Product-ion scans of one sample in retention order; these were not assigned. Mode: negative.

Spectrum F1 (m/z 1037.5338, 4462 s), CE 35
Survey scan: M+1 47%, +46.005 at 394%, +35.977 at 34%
m/z (Th)	rel_int
1019.484	0.82
937.591	1.00
891.605	0.18
849.562	0.45
741.439	0.59
723.614	0.12
703.619	0.15
651.565	0.26
583.452	0.47
457.531	0.21

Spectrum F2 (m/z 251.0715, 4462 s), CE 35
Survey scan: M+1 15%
m/z (Th)	rel_int
233.071	0.24
224.117	0.14
223.167	1.00
222.112	0.29
214.934	0.22
209.144	0.35
208.063	0.30
207.244	0.39
179.093	0.10
148.963	0.14

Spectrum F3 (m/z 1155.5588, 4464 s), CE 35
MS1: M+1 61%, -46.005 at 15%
m/z (Th)	rel_int
1138.792	0.08
1120.607	0.30
1096.706	0.07
1084.660	0.15
1057.454	0.19
1038.270	0.21
1005.982	1.00
974.203	0.10
922.795	0.22
829.842	0.17

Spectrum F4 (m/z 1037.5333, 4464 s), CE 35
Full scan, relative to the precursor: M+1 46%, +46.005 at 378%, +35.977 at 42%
m/z (Th)	rel_int
1019.552	0.84
991.670	0.49
979.468	0.18
937.639	1.00
911.551	0.21
891.555	0.46
849.469	0.35
741.616	0.48
651.724	0.29
583.518	0.23

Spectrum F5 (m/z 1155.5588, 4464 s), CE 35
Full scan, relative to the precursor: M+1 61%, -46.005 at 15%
m/z (Th)	rel_int
1139.452	0.99
1111.399	0.43
1091.530	0.61
1061.720	1.00
1037.636	0.82
1013.977	0.42
1007.007	0.27
927.648	0.31
925.281	0.31
829.176	0.31

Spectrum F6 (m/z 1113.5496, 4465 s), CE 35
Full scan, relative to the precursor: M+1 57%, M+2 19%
m/z (Th)	rel_int
1071.579	0.48
1070.353	0.85
1067.437	0.53
1039.704	0.32
1037.436	1.00
986.779	0.20
930.856	0.18
922.659	0.29
882.600	0.90
713.276	0.37

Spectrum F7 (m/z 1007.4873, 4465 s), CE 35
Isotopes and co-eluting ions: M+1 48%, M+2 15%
m/z (Th)	rel_int
989.949	0.26
972.249	0.23
970.541	1.00
964.537	0.61
923.369	0.07
866.891	0.09
782.529	0.16
697.824	0.07
682.743	0.19

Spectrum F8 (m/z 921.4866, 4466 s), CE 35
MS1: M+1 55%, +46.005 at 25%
m/z (Th)	rel_int
879.480	0.11
821.598	1.00
759.579	0.12
741.518	0.61
679.396	0.05
651.578	0.12
583.474	0.21
563.611	0.05
437.475	0.04

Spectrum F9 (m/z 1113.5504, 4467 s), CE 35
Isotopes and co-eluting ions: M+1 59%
m/z (Th)	rel_int
1094.735	0.93
1081.476	0.40
1039.747	0.36
1012.812	0.43
940.728	0.58
939.648	0.30
882.591	1.00
744.692	0.33
733.899	0.30
638.144	0.51

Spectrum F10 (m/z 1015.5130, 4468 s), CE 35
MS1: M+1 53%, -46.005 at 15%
m/z (Th)	rel_int
989.794	0.09
972.670	0.09
971.400	1.00
957.227	0.23
941.834	0.10
471.552	0.09

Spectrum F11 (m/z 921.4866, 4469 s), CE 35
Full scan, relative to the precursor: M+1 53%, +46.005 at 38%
m/z (Th)	rel_int
879.405	0.06
877.532	0.04
821.661	1.00
795.436	0.12
759.508	0.07
741.464	0.93
651.541	0.13
623.598	0.07
583.497	0.21
563.534	0.09

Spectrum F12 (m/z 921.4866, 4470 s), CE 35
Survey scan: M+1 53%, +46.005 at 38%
m/z (Th)	rel_int
879.641	0.09
822.578	0.53
821.449	1.00
795.591	0.07
742.547	0.32
741.485	0.63
651.502	0.12
584.523	0.09
583.442	0.20
563.456	0.09

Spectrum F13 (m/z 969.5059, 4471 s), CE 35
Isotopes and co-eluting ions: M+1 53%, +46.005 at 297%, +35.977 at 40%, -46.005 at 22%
m/z (Th)	rel_int
952.523	0.43
951.454	1.00
908.556	0.26
907.463	0.39
762.511	0.16
761.474	0.37
644.504	0.25
643.434	0.49
625.451	0.16
553.581	0.36

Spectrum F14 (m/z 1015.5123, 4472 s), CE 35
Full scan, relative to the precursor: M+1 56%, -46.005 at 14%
m/z (Th)	rel_int
972.306	0.48
659.467	0.27
643.985	0.39
624.746	1.00

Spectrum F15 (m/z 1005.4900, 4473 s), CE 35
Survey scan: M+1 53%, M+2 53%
m/z (Th)	rel_int
969.481	1.00
921.398	0.08

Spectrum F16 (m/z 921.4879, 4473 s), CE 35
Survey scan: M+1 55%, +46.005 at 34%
m/z (Th)	rel_int
879.643	0.08
821.500	1.00
795.260	0.09
759.403	0.10
751.393	0.05
741.555	0.66
653.585	0.05
651.468	0.13
583.471	0.20
563.594	0.08

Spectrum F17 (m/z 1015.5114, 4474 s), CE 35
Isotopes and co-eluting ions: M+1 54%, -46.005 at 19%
m/z (Th)	rel_int
1000.816	0.13
981.538	0.19
971.585	1.00
943.656	0.31
942.415	0.15
885.036	0.16
860.348	0.21
796.023	0.22
775.017	0.17
594.326	0.35

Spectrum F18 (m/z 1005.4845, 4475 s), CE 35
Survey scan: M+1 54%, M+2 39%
m/z (Th)	rel_int
969.549	1.00

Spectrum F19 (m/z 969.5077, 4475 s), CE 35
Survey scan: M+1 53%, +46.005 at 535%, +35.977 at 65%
m/z (Th)	rel_int
952.470	0.47
951.470	1.00
908.551	0.28
907.511	0.58
761.489	0.40
644.469	0.20
643.511	0.50
625.330	0.21
553.493	0.40
485.477	0.16

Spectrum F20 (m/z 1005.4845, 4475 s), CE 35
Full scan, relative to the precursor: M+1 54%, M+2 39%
m/z (Th)	rel_int
970.633	1.00
969.469	0.05
921.622	0.17
723.966	0.09

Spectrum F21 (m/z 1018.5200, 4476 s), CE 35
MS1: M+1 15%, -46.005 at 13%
m/z (Th)	rel_int
982.757	0.33
971.673	1.00
946.631	0.85
906.387	0.96
846.976	0.37
752.973	0.38
752.186	0.62
621.562	0.97
620.466	0.65
401.212	0.53

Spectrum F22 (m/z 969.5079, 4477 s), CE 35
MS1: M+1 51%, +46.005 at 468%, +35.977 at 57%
m/z (Th)	rel_int
951.528	1.00
907.565	0.63
823.474	0.24
779.573	0.14
761.478	0.46
643.412	0.60
625.456	0.11
553.425	0.32
485.480	0.26
465.323	0.20

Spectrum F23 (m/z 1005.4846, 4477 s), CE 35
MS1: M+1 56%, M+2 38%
m/z (Th)	rel_int
986.025	0.05
969.582	1.00
917.651	0.06
516.507	0.11

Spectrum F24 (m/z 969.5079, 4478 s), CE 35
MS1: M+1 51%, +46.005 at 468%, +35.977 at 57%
m/z (Th)	rel_int
952.550	0.51
951.485	1.00
908.515	0.29
907.465	0.77
823.493	0.22
761.461	0.43
644.473	0.25
643.508	0.57
553.488	0.40
485.496	0.29

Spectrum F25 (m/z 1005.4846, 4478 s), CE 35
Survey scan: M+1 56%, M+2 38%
m/z (Th)	rel_int
987.000	0.11
985.939	0.32
970.599	1.00
969.892	0.58
948.859	0.08
921.224	0.18
844.286	0.07
826.394	0.33
801.784	0.22
659.463	0.16

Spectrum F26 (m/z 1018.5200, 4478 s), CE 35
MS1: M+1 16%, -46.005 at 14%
m/z (Th)	rel_int
973.652	0.15
972.608	0.98
879.170	1.00
872.356	0.30
753.677	0.55
727.514	0.38
648.561	0.18
618.424	0.17
568.637	0.16
432.270	0.24

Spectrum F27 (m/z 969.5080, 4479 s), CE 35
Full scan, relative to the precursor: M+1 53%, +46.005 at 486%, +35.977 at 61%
m/z (Th)	rel_int
951.545	1.00
923.441	0.13
907.563	0.59
823.659	0.14
761.536	0.36
643.389	0.48
625.323	0.25
553.473	0.38
485.410	0.22
465.405	0.15

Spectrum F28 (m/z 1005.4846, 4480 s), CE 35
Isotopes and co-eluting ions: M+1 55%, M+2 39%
m/z (Th)	rel_int
985.874	0.13
971.105	0.17
970.505	1.00
960.312	0.13
922.598	0.21
921.574	0.18
906.356	0.14
865.829	0.16
794.102	0.18
416.366	0.12

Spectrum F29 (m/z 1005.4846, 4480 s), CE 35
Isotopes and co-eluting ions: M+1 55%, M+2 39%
m/z (Th)	rel_int
989.441	0.08
971.317	0.38
969.469	1.00
885.179	0.09
875.848	0.05
827.502	0.05
743.111	0.05
681.416	0.38

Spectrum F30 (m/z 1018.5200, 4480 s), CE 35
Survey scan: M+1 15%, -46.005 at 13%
m/z (Th)	rel_int
981.543	1.00
975.462	0.40
956.417	0.35
938.470	0.82
906.474	0.71
884.129	0.24
648.586	0.24
532.330	0.59

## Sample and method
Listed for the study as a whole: food metagenome, blank sample
Instrument: LTQ-FT (Thermo Fisher Scientific)
This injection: food: Tofu; organism: food metagenome
Title: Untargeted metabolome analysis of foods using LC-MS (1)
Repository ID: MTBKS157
